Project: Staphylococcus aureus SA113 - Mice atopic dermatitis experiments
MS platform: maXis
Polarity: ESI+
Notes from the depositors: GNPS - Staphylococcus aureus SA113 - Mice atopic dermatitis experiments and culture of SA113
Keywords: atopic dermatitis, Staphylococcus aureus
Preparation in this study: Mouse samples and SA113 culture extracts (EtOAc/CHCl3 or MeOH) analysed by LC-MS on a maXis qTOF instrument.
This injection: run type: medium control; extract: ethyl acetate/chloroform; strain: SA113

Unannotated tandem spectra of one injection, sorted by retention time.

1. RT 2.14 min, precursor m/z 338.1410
102.059 [62.0]
127.059 [26.8]
130.049 [48.8]
148.059 [100.0]
167.118 [29.6]
181.060 [28.2]
185.089 [38.0]
197.118 [29.1]
198.125 [28.6]
199.069 [77.0]
205.091 [43.7]
223.090 [28.2]
227.068 [78.4]
235.097 [40.4]
244.093 [30.1]
244.131 [58.7]
245.080 [31.4]
277.177 [27.7]

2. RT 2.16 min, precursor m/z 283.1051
155.073 [56.2]
161.078 [100.0]
175.075 [76.4]
199.145 [31.5]
209.121 [75.3]
223.107 [64.1]
265.257 [32.6]

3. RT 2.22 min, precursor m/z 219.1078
144.063 [33.3]
158.070 [17.5]
173.068 [14.4]
202.071 [19.6]
219.109 [100.0]

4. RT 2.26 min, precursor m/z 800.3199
261.123 [19.7]
280.096 [45.0]
281.101 [4.7]
283.104 [100.0]
284.108 [8.5]
299.067 [14.2]
300.072 [3.0]
317.080 [21.0]
318.083 [8.8]
335.091 [16.4]
345.079 [9.2]
363.083 [12.0]
410.154 [15.5]
410.655 [5.4]
411.161 [3.0]
540.220 [7.2]
541.210 [3.3]
605.193 [9.0]

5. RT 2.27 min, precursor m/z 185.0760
102.055 [3.3]
142.058 [2.3]
149.096 [1.9]
156.007 [2.4]
185.078 [100.0]

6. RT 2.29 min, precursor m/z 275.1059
95.047 [11.9]
113.069 [3.2]
129.065 [12.2]
157.057 [7.0]
157.079 [9.3]
161.042 [8.7]
166.081 [3.5]
201.072 [12.5]
254.036 [7.0]
256.105 [20.8]
257.093 [7.0]
273.169 [7.8]
275.109 [100.0]

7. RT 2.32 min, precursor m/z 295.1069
109.103 [3.9]
133.068 [4.0]
133.087 [3.9]
137.079 [4.4]
147.063 [5.1]
168.074 [9.1]
175.091 [10.4]
179.052 [3.8]
180.064 [5.2]
186.097 [4.4]
231.115 [100.0]
232.115 [14.8]
244.130 [3.1]
247.110 [4.8]
265.129 [3.4]
293.126 [42.6]

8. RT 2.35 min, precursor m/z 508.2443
110.072 [98.9]
206.102 [8.3]
209.104 [16.9]
227.114 [100.0]
228.114 [13.4]
251.083 [36.3]
283.106 [41.3]
291.181 [9.2]
305.095 [11.4]
324.130 [9.1]
345.010 [8.3]
373.205 [9.1]
391.207 [64.9]
392.221 [11.8]
419.205 [58.8]
437.216 [10.8]
483.215 [14.7]
490.237 [12.7]

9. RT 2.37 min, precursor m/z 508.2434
110.073 [100.0]
166.059 [30.4]
183.062 [22.9]
198.103 [25.3]
199.076 [26.9]
227.111 [51.4]
244.168 [32.0]
251.083 [62.4]
253.102 [25.7]
265.140 [21.7]
283.055 [32.4]
283.103 [78.6]
341.111 [26.9]
349.076 [21.7]
391.213 [49.0]
419.186 [22.1]
419.208 [22.9]
484.084 [22.5]

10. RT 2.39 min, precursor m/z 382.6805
129.102 [6.6]
147.113 [6.8]
167.082 [26.7]
185.091 [8.1]
195.077 [25.2]
196.059 [26.1]
197.130 [46.6]
198.129 [9.3]
217.132 [23.1]
218.139 [6.7]
226.158 [6.6]
231.082 [6.1]
244.166 [100.0]
245.173 [8.0]
259.077 [56.0]
260.070 [8.9]
264.133 [6.8]
277.086 [17.1]

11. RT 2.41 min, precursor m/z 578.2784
148.048 [6.5]
185.095 [9.2]
196.072 [6.3]
202.104 [5.7]
229.153 [31.9]
239.144 [7.5]
245.096 [7.4]
250.117 [6.1]
268.133 [6.0]
312.190 [6.6]
332.132 [8.1]
350.081 [5.5]
350.139 [43.4]
351.146 [5.8]
376.191 [24.7]
413.239 [5.9]
560.279 [11.3]
578.284 [100.0]

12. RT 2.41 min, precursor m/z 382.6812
147.113 [12.2]
167.079 [27.9]
169.132 [12.2]
178.051 [14.0]
185.095 [8.9]
185.126 [11.4]
195.077 [8.2]
196.064 [16.9]
197.091 [9.8]
197.128 [100.0]
198.132 [18.0]
217.132 [20.9]
244.166 [83.2]
245.111 [8.2]
259.076 [55.1]
261.066 [10.9]
264.134 [10.2]
277.082 [11.8]

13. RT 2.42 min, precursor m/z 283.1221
103.076 [99.7]
116.068 [11.8]
117.096 [14.6]
136.063 [100.0]
137.065 [18.8]
143.065 [15.4]
150.080 [32.2]
174.080 [10.9]
177.101 [21.6]
181.090 [13.2]
193.032 [18.5]
219.084 [13.7]
238.101 [10.9]
248.038 [20.4]
267.144 [10.9]
272.126 [13.7]
277.077 [22.1]
281.100 [14.8]

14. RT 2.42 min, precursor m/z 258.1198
101.057 [2.7]
120.078 [10.9]
130.069 [4.3]
157.090 [2.5]
158.104 [2.7]
167.060 [2.8]
183.106 [2.5]
185.108 [6.8]
186.097 [6.3]
196.075 [2.5]
197.131 [16.1]
198.027 [2.6]
198.135 [4.2]
213.107 [3.0]
223.151 [3.2]
230.131 [15.9]
239.179 [3.3]
258.124 [100.0]

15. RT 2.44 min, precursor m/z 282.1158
103.053 [10.3]
103.077 [15.8]
130.110 [8.2]
136.040 [11.6]
136.064 [17.0]
149.132 [8.4]
163.052 [12.4]
192.064 [8.6]
195.173 [11.1]
203.107 [7.3]
217.117 [10.8]
223.103 [8.4]
238.120 [17.6]
263.091 [11.6]
265.150 [14.5]
277.070 [8.7]
280.123 [12.4]
282.119 [100.0]

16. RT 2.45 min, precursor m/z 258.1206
108.010 [8.8]
130.035 [12.7]
130.064 [66.5]
131.067 [14.1]
158.086 [7.4]
170.063 [16.0]
171.098 [6.0]
173.082 [6.5]
174.068 [6.1]
175.086 [6.3]
183.113 [11.4]
197.129 [42.1]
197.183 [2.9]
198.136 [3.5]
199.108 [7.4]
213.110 [9.0]
230.107 [6.8]
258.123 [100.0]

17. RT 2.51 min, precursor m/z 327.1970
86.096 [7.9]
133.086 [68.6]
177.099 [15.1]
177.111 [15.6]
178.112 [14.4]
183.152 [14.9]
187.111 [10.6]
207.077 [11.7]
216.977 [8.8]
221.136 [15.5]
229.140 [9.6]
229.163 [10.5]
240.138 [9.4]
250.111 [9.0]
296.142 [8.2]
309.182 [9.4]
325.105 [8.4]
327.199 [100.0]

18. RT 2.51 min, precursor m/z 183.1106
87.058 [6.1]
99.059 [6.3]
101.059 [3.8]
110.099 [9.6]
112.082 [3.9]
123.079 [3.4]
125.058 [4.5]
127.125 [18.8]
140.106 [2.7]
141.963 [7.9]
154.826 [7.5]
155.119 [43.2]
156.128 [6.2]
157.136 [4.3]
159.968 [11.4]
165.022 [3.9]
177.984 [7.6]
183.112 [100.0]

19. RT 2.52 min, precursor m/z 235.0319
110.070 [32.4]
113.061 [50.0]
120.081 [100.0]
175.089 [36.1]
176.069 [35.2]
185.024 [45.4]
199.100 [21.3]
207.031 [45.4]
207.126 [54.6]
214.014 [37.0]
217.143 [77.8]
219.107 [94.5]

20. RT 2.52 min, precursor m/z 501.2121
84.046 [18.5]
130.050 [16.5]
147.085 [30.6]
148.061 [74.6]
197.131 [42.0]
225.126 [33.8]
241.084 [19.0]
243.147 [28.4]
257.067 [20.0]
259.093 [66.9]
260.090 [24.4]
275.075 [22.2]
277.104 [78.3]
278.109 [26.2]
354.163 [100.0]
355.177 [19.8]
437.204 [20.5]
501.219 [89.9]

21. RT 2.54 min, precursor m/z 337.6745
130.050 [6.6]
143.119 [43.9]
144.125 [5.6]
147.076 [10.1]
171.114 [31.6]
172.117 [6.3]
227.104 [8.7]
233.129 [8.7]
244.129 [100.0]
245.133 [8.2]
246.139 [3.2]
261.123 [6.1]
268.166 [6.8]

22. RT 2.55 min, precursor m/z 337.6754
130.051 [3.7]
143.118 [60.1]
144.123 [3.8]
147.079 [7.4]
171.112 [52.8]
227.102 [9.0]
233.127 [12.9]
244.129 [100.0]
245.133 [11.6]
261.123 [14.9]
262.128 [3.6]
268.165 [3.6]

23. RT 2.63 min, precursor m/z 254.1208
89.027 [38.8]
103.075 [88.9]
104.075 [10.3]
122.037 [8.6]
130.066 [18.4]
161.012 [13.0]
161.046 [12.5]
165.089 [9.1]
195.081 [9.3]
195.125 [12.2]
208.100 [11.7]
214.040 [8.7]
233.052 [8.2]
236.141 [13.2]
237.046 [9.8]
237.100 [100.0]
238.102 [10.5]
251.942 [8.4]

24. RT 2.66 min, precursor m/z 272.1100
108.046 [5.9]
122.063 [4.0]
126.057 [4.8]
183.150 [10.1]
211.081 [5.0]
211.143 [100.0]
212.151 [19.4]
229.219 [3.2]
233.126 [17.6]
255.197 [3.0]
272.111 [71.0]

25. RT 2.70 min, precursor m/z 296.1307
86.054 [17.1]
99.043 [22.2]
117.093 [88.3]
118.094 [19.5]
136.043 [20.2]
136.064 [100.0]
137.070 [22.6]
180.052 [30.3]
183.146 [20.6]
211.135 [24.1]
217.122 [18.7]
233.159 [19.1]
263.061 [19.1]
263.236 [19.5]
279.134 [18.3]
285.112 [26.5]
286.131 [18.7]
294.148 [27.6]

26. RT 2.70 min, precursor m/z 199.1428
97.102 [8.2]
123.005 [4.4]
156.101 [19.2]
158.003 [7.5]
168.094 [8.9]
171.146 [15.2]
172.153 [10.4]
176.015 [6.5]
182.110 [7.8]
199.145 [100.0]

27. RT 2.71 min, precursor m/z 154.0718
107.061 [14.4]
109.101 [13.8]
125.075 [11.0]
154.073 [100.0]

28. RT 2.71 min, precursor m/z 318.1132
158.044 [26.0]
173.082 [23.4]
176.070 [13.4]
231.115 [12.4]
249.113 [10.4]
262.902 [5.9]
274.121 [11.4]
286.186 [14.3]
297.109 [9.1]
299.126 [11.4]
302.131 [18.2]
316.135 [19.2]
316.182 [13.7]
318.112 [100.0]

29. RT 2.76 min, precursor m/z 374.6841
102.059 [15.8]
165.105 [18.2]
167.082 [100.0]
185.091 [34.0]
211.145 [14.1]
215.082 [23.7]
217.132 [17.4]
226.155 [21.5]
233.089 [28.9]
234.107 [11.5]
243.048 [13.1]
243.082 [15.4]
244.166 [97.6]
245.129 [18.0]
245.163 [22.5]
261.091 [30.0]
262.086 [16.7]
340.135 [12.3]

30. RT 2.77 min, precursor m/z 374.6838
104.048 [11.7]
132.103 [13.2]
143.041 [11.4]
147.115 [19.5]
167.083 [47.1]
185.091 [20.7]
215.089 [12.2]
215.103 [13.0]
217.128 [31.7]
233.096 [34.4]
235.067 [18.5]
243.079 [28.6]
244.167 [100.0]
245.079 [11.9]
245.170 [12.9]
261.090 [34.4]
313.103 [13.0]
340.139 [17.8]

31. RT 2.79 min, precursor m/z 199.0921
97.101 [3.3]
112.045 [2.9]
125.090 [2.7]
125.101 [2.9]
135.079 [3.0]
159.083 [3.3]
171.150 [4.2]
176.009 [3.2]
183.930 [2.7]
199.094 [100.0]

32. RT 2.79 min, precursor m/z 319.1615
85.871 [5.0]
86.088 [4.2]
118.085 [4.0]
130.061 [4.7]
142.084 [4.7]
143.119 [6.4]
156.063 [6.5]
157.077 [13.4]
171.107 [4.0]
185.071 [14.6]
185.128 [4.1]
201.076 [4.3]
203.089 [8.0]
211.142 [5.1]
212.104 [4.7]
229.103 [15.8]
283.110 [4.8]
319.166 [100.0]

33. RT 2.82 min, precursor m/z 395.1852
117.092 [81.0]
118.094 [9.0]
130.043 [3.1]
185.040 [3.2]
186.115 [3.1]
207.125 [4.7]
211.145 [12.0]
221.112 [3.0]
235.119 [77.7]
236.121 [7.1]
240.001 [3.0]
329.076 [5.5]
333.076 [3.4]
351.160 [3.7]
351.202 [24.9]
352.205 [7.3]
356.065 [3.3]
395.190 [100.0]

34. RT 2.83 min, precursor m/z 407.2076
149.058 [5.8]
168.074 [6.0]
169.133 [7.6]
183.065 [6.1]
185.165 [5.0]
195.056 [12.6]
195.099 [11.9]
197.080 [100.0]
197.127 [25.6]
198.060 [17.8]
198.112 [5.7]
199.058 [6.6]
199.093 [5.9]
211.141 [17.9]
212.129 [5.8]
212.146 [5.6]
217.146 [6.5]
245.130 [7.6]

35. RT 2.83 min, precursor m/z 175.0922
87.049 [61.7]
100.037 [45.7]
111.084 [76.6]
130.054 [54.3]
146.049 [29.6]
158.066 [100.0]

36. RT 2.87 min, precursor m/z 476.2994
86.100 [6.9]
129.102 [7.3]
177.112 [17.5]
203.104 [7.0]
211.145 [6.8]
219.082 [6.9]
219.123 [6.8]
221.127 [9.4]
223.126 [6.8]
229.155 [70.0]
230.156 [20.1]
245.127 [10.9]
265.107 [8.2]
267.111 [60.7]
268.116 [18.0]
459.277 [100.0]
460.282 [21.6]
476.306 [77.8]

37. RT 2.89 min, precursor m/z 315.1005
86.095 [14.5]
143.071 [43.4]
153.061 [19.2]
182.042 [12.9]
185.129 [16.7]
187.034 [17.0]
187.057 [100.0]
188.063 [68.2]
189.045 [9.7]
201.061 [15.7]
205.087 [16.0]
225.107 [16.3]
240.046 [11.0]
240.098 [14.2]
253.137 [13.5]
256.140 [16.3]
270.122 [14.8]
313.172 [16.0]

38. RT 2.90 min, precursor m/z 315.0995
128.121 [28.9]
143.073 [32.7]
146.067 [33.3]
149.061 [50.9]
165.057 [34.0]
166.085 [32.7]
187.025 [28.9]
187.063 [100.0]
197.062 [32.7]
211.131 [30.2]
279.162 [32.1]
313.171 [35.2]

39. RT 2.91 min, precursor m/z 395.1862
89.060 [8.1]
111.068 [4.2]
117.092 [100.0]
118.093 [4.4]
167.083 [5.1]
182.130 [5.1]
183.069 [4.5]
197.133 [6.1]
199.144 [5.4]
226.147 [8.0]
235.119 [49.9]
238.159 [4.6]
254.139 [4.4]
263.110 [4.4]
263.152 [5.8]
267.108 [10.3]
351.203 [33.2]
352.209 [4.7]

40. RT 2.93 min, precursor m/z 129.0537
101.060 [100.0]
102.060 [9.8]
110.126 [3.8]
129.057 [67.7]

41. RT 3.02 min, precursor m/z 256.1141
103.080 [5.7]
110.031 [1.5]
110.061 [44.1]
124.071 [3.5]
125.075 [2.4]
155.074 [1.4]
197.136 [2.9]
212.126 [6.6]
219.144 [2.3]
227.140 [1.9]
237.104 [2.2]
239.126 [1.8]
254.215 [1.9]
256.118 [100.0]

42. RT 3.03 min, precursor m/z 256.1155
103.074 [7.9]
110.059 [39.3]
111.065 [5.8]
124.074 [3.5]
138.078 [3.7]
141.097 [4.7]
149.098 [4.0]
151.107 [3.3]
167.131 [4.0]
197.122 [5.1]
207.149 [3.3]
212.132 [6.2]
229.137 [3.9]
237.167 [4.0]
240.083 [5.3]
240.101 [3.7]
240.153 [3.4]
256.118 [100.0]

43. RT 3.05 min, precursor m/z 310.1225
103.075 [15.2]
117.091 [18.5]
120.075 [9.9]
121.088 [8.5]
131.982 [9.1]
136.059 [6.7]
144.036 [6.6]
150.074 [6.1]
251.099 [6.8]
265.206 [5.8]
267.068 [6.6]
273.180 [7.3]
283.158 [11.2]
286.998 [5.8]
293.091 [5.7]
294.120 [5.8]
308.119 [9.9]
310.125 [100.0]

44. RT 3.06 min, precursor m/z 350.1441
86.098 [5.9]
122.102 [3.8]
130.064 [100.0]
131.067 [5.6]
132.086 [5.5]
160.103 [4.3]
168.046 [5.3]
170.063 [4.9]
191.085 [4.4]
196.085 [3.9]
206.962 [3.6]
241.038 [4.5]
246.127 [4.1]
253.125 [4.0]
277.127 [3.8]
331.172 [3.7]
333.125 [3.3]
333.207 [3.5]

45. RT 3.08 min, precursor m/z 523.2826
120.079 [4.5]
136.075 [11.7]
205.095 [6.2]
213.157 [5.1]
238.117 [3.6]
267.098 [3.4]
270.135 [3.4]
283.147 [9.9]
311.140 [100.0]
312.138 [15.9]

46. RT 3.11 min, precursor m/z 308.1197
90.059 [4.2]
103.076 [52.2]
104.086 [5.4]
117.092 [6.2]
162.066 [14.6]
177.069 [4.5]
199.166 [3.0]
202.108 [3.4]
206.054 [3.6]
209.160 [3.0]
226.066 [5.3]
245.102 [3.8]
246.135 [7.7]
247.148 [3.2]
264.135 [15.3]
267.103 [4.9]
306.126 [37.1]
308.123 [100.0]

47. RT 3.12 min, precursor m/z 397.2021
103.076 [53.7]
104.081 [2.7]
110.070 [2.3]
117.090 [4.7]
212.138 [2.1]
213.158 [3.8]
223.156 [3.1]
235.122 [1.8]
251.149 [15.0]
252.154 [2.5]
265.163 [2.9]
353.220 [10.7]
395.194 [7.1]
397.207 [100.0]

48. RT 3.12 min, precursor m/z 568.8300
130.064 [13.3]
133.063 [6.1]
170.063 [5.4]
186.127 [5.1]
226.117 [14.2]
228.169 [4.0]
230.115 [91.7]
231.119 [16.6]
245.131 [6.2]
284.095 [5.4]
284.139 [100.0]
285.139 [16.3]
339.200 [6.9]
440.252 [4.7]
468.240 [12.5]
549.214 [15.5]
550.212 [4.8]
567.226 [6.2]

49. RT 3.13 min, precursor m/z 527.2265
103.076 [52.2]
130.070 [12.3]
170.066 [11.7]
215.140 [7.3]
232.108 [6.3]
235.121 [6.5]
241.132 [8.4]
245.132 [10.4]
282.138 [6.4]
283.113 [6.9]
284.139 [100.0]
285.137 [30.3]
315.114 [7.4]
337.198 [6.8]
363.675 [5.9]
381.180 [16.7]
466.280 [6.0]
525.299 [7.4]

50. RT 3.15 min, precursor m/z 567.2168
226.108 [4.7]
230.113 [16.0]
231.111 [3.1]
245.127 [3.9]
284.133 [7.1]
385.143 [3.9]
403.163 [4.9]
429.137 [3.2]
447.160 [3.5]
468.249 [3.8]
505.216 [9.0]
528.062 [3.3]
549.217 [100.0]
550.223 [12.6]
551.217 [5.7]
565.205 [3.9]

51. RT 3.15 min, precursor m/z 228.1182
95.048 [5.2]
101.052 [6.3]
127.834 [6.0]
186.977 [5.1]
201.104 [8.1]
228.122 [100.0]

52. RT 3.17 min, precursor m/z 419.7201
87.050 [8.4]
168.163 [9.9]
183.122 [9.2]
187.113 [8.0]
213.088 [12.8]
217.135 [15.9]
230.113 [100.0]
231.119 [25.5]
240.172 [11.5]
245.127 [14.9]
246.090 [10.8]
252.140 [12.0]
269.157 [13.2]
337.018 [9.1]
337.208 [16.6]
365.217 [14.9]
372.173 [10.7]
399.231 [9.9]

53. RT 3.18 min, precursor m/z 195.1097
82.023 [3.6]
98.019 [2.9]
124.109 [4.3]
132.864 [1.2]
135.040 [2.7]
135.104 [9.1]
153.063 [11.0]
153.165 [1.7]
153.947 [6.4]
154.066 [5.6]
166.945 [2.9]
169.131 [8.4]
172.978 [6.8]
178.088 [2.1]
195.112 [100.0]

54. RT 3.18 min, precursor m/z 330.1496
102.058 [8.7]
118.068 [9.6]
121.095 [7.5]
133.085 [5.7]
169.085 [5.2]
173.080 [22.1]
182.078 [5.8]
211.088 [6.3]
217.066 [44.2]
231.059 [8.1]
255.117 [6.1]
260.151 [7.1]
267.163 [5.0]
283.084 [10.6]
301.099 [6.5]
312.113 [5.6]
319.096 [5.3]
330.150 [100.0]

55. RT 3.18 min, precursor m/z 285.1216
97.069 [82.0]
156.093 [91.0]
161.099 [76.9]
163.038 [70.5]
181.053 [88.5]
195.065 [37.2]
201.070 [56.4]
205.124 [47.4]
207.107 [61.5]
218.058 [51.3]
235.063 [47.4]
245.128 [46.1]
250.108 [61.5]
253.123 [44.9]
262.065 [62.8]
265.064 [25.6]
265.107 [100.0]
283.157 [43.6]

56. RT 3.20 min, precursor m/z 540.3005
169.131 [4.3]
183.116 [9.8]
183.145 [6.5]
200.143 [47.9]
215.140 [100.0]
216.143 [9.5]
217.148 [5.5]
228.134 [53.5]
266.097 [4.2]
272.163 [4.2]
284.197 [4.5]
308.203 [4.2]
316.187 [14.6]
365.217 [4.7]
375.158 [4.0]
392.241 [4.3]
409.232 [4.1]
503.267 [4.2]

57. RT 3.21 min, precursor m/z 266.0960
112.839 [23.4]
133.104 [33.0]
164.028 [54.0]
195.020 [40.3]
197.069 [26.6]
206.085 [100.0]
209.117 [23.4]
219.101 [72.5]
221.121 [31.4]
224.073 [21.0]
247.085 [59.6]
249.020 [45.1]
264.112 [53.2]

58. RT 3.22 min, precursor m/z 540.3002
141.102 [3.8]
155.121 [6.1]
171.108 [3.9]
183.109 [4.4]
200.140 [25.2]
201.135 [6.4]
211.146 [7.6]
213.154 [4.1]
215.140 [100.0]
216.138 [5.0]
217.065 [4.5]
228.135 [31.6]
230.111 [3.6]
294.187 [3.7]
308.195 [10.1]
316.187 [15.4]
391.236 [6.2]
410.253 [4.8]

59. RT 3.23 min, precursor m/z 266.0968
96.046 [6.9]
166.117 [3.9]
172.056 [9.4]
186.128 [3.7]
191.067 [4.2]
209.116 [4.3]
226.149 [4.7]
237.018 [6.0]
249.213 [4.7]
264.110 [5.3]
266.100 [100.0]

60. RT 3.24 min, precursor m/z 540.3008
167.126 [5.3]
183.116 [4.9]
200.140 [67.4]
215.140 [100.0]
216.140 [9.6]
228.134 [33.2]
229.134 [6.5]
294.195 [5.3]
298.176 [5.0]
308.196 [14.8]
312.188 [5.7]
316.181 [26.0]
317.182 [4.9]
325.160 [4.8]
391.202 [4.7]
409.247 [10.6]
527.284 [5.9]
537.308 [10.6]

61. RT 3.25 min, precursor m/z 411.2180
89.062 [11.3]
103.077 [9.5]
117.091 [100.0]
118.091 [10.1]
166.066 [11.3]
216.081 [8.2]
223.167 [13.9]
224.102 [9.7]
225.111 [19.5]
235.128 [8.2]
241.121 [8.6]
244.110 [10.3]
244.139 [9.8]
244.184 [9.5]
251.148 [62.6]
290.160 [8.4]
367.228 [9.2]
411.222 [61.6]

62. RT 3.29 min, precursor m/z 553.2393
120.070 [3.7]
213.098 [3.2]
228.133 [5.4]
229.156 [5.3]
245.118 [5.4]
253.107 [3.5]
306.123 [3.9]
309.124 [3.4]
311.156 [4.2]
326.207 [13.5]
350.120 [3.4]
401.188 [4.4]
419.155 [3.9]
420.160 [3.3]
433.164 [5.5]
434.168 [4.0]
532.276 [3.4]
553.246 [100.0]

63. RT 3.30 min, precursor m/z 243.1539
76.061 [57.1]
99.055 [31.7]
120.079 [100.0]
153.091 [28.2]
154.071 [47.9]
157.081 [77.5]
170.056 [25.4]
174.130 [27.5]
178.981 [35.9]
182.949 [36.6]
185.084 [33.1]
189.127 [28.2]
197.065 [56.4]
199.116 [27.5]
201.086 [32.4]
208.096 [42.3]
225.068 [23.2]
228.048 [46.5]

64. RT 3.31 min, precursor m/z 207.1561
89.060 [12.5]
99.043 [13.0]
101.099 [37.8]
113.057 [21.1]
116.068 [37.8]
133.057 [22.4]
133.087 [23.2]
145.121 [10.7]
150.056 [10.4]
151.099 [15.1]
166.096 [12.8]
171.041 [14.6]
171.081 [12.0]
175.063 [13.8]
185.047 [7.0]
191.066 [13.5]
207.157 [100.0]

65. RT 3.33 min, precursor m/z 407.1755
103.071 [28.3]
114.093 [6.3]
118.094 [9.6]
219.167 [10.1]
227.095 [8.7]
237.159 [12.4]
247.134 [12.3]
269.120 [7.4]
294.085 [9.8]
314.130 [8.9]
319.080 [8.0]
331.125 [16.9]
337.184 [5.9]
343.167 [5.9]
348.741 [5.8]
405.035 [6.8]
405.220 [6.3]
407.181 [100.0]

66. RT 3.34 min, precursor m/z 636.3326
116.070 [8.1]
120.079 [6.4]
136.074 [9.6]
233.129 [82.5]
233.167 [24.2]
234.132 [15.3]
261.124 [52.6]
261.159 [13.7]
262.127 [10.2]
279.134 [6.6]
339.143 [5.0]
358.206 [10.8]
376.125 [8.8]
376.184 [100.0]
377.190 [19.3]
521.274 [22.1]
522.280 [11.2]
636.332 [90.4]

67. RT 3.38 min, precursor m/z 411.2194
110.074 [11.8]
117.092 [39.5]
118.094 [4.3]
138.070 [3.5]
166.067 [4.0]
178.136 [6.8]
182.096 [3.5]
190.144 [4.0]
223.134 [3.6]
226.109 [4.6]
226.157 [8.9]
234.127 [3.6]
238.161 [3.3]
251.150 [19.9]
254.145 [3.6]
279.183 [4.2]
367.226 [16.0]
411.223 [100.0]

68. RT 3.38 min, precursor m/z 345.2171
93.045 [4.6]
110.072 [7.2]
111.076 [13.5]
116.058 [15.9]
116.070 [17.1]
178.136 [18.9]
184.152 [5.0]
211.059 [5.0]
223.159 [25.8]
229.120 [10.2]
229.156 [100.0]
230.159 [8.8]
234.122 [4.6]
251.151 [50.9]
252.146 [8.2]
253.145 [4.7]
330.190 [4.7]
343.130 [5.9]

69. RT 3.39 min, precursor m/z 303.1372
87.035 [11.1]
106.070 [12.8]
123.066 [17.2]
157.083 [8.4]
171.065 [7.6]
182.091 [7.4]
187.030 [13.8]
187.065 [14.5]
187.095 [6.4]
215.092 [15.2]
241.140 [9.1]
245.040 [4.4]
245.136 [11.3]
284.103 [7.6]
286.163 [9.3]
301.146 [100.0]

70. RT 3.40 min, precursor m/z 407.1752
103.076 [31.7]
120.066 [1.8]
136.079 [1.8]
158.058 [1.7]
173.077 [1.6]
216.120 [1.6]
243.113 [2.9]
260.150 [2.0]
261.128 [4.0]
262.123 [2.2]
276.109 [2.8]
305.114 [8.6]
319.126 [5.2]
331.128 [26.2]
332.125 [4.1]
333.130 [2.2]
389.237 [2.1]
407.180 [100.0]

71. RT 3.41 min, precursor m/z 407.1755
100.077 [2.0]
103.076 [30.1]
104.077 [3.6]
117.096 [3.1]
120.083 [1.8]
182.088 [1.7]
251.149 [2.0]
261.125 [5.4]
262.124 [4.4]
275.094 [2.5]
305.112 [2.9]
319.132 [2.4]
331.069 [2.5]
331.129 [14.0]
332.132 [3.3]
338.907 [1.8]
349.152 [2.2]
407.181 [100.0]

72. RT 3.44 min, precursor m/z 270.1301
84.050 [5.5]
89.057 [5.4]
110.060 [100.0]
111.064 [12.3]
114.062 [5.0]
117.091 [24.7]
138.092 [13.0]
144.089 [8.2]
169.062 [5.9]
182.123 [4.8]
183.116 [4.6]
183.151 [7.1]
191.157 [6.5]
213.116 [6.8]
223.142 [6.3]
226.142 [25.7]
251.113 [5.0]
253.190 [5.0]

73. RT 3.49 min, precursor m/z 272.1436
109.096 [25.0]
110.059 [20.9]
111.061 [19.7]
127.104 [20.9]
156.077 [13.5]
187.059 [12.7]
214.086 [22.1]
227.173 [21.7]
235.085 [11.9]
247.059 [7.8]
255.161 [15.6]
272.144 [100.0]

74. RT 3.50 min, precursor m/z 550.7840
213.089 [7.4]
217.134 [8.4]
230.114 [100.0]
231.118 [13.3]
233.124 [3.1]
235.146 [10.2]
245.131 [8.2]
263.139 [11.8]
337.225 [12.1]
365.218 [17.9]
497.262 [3.2]
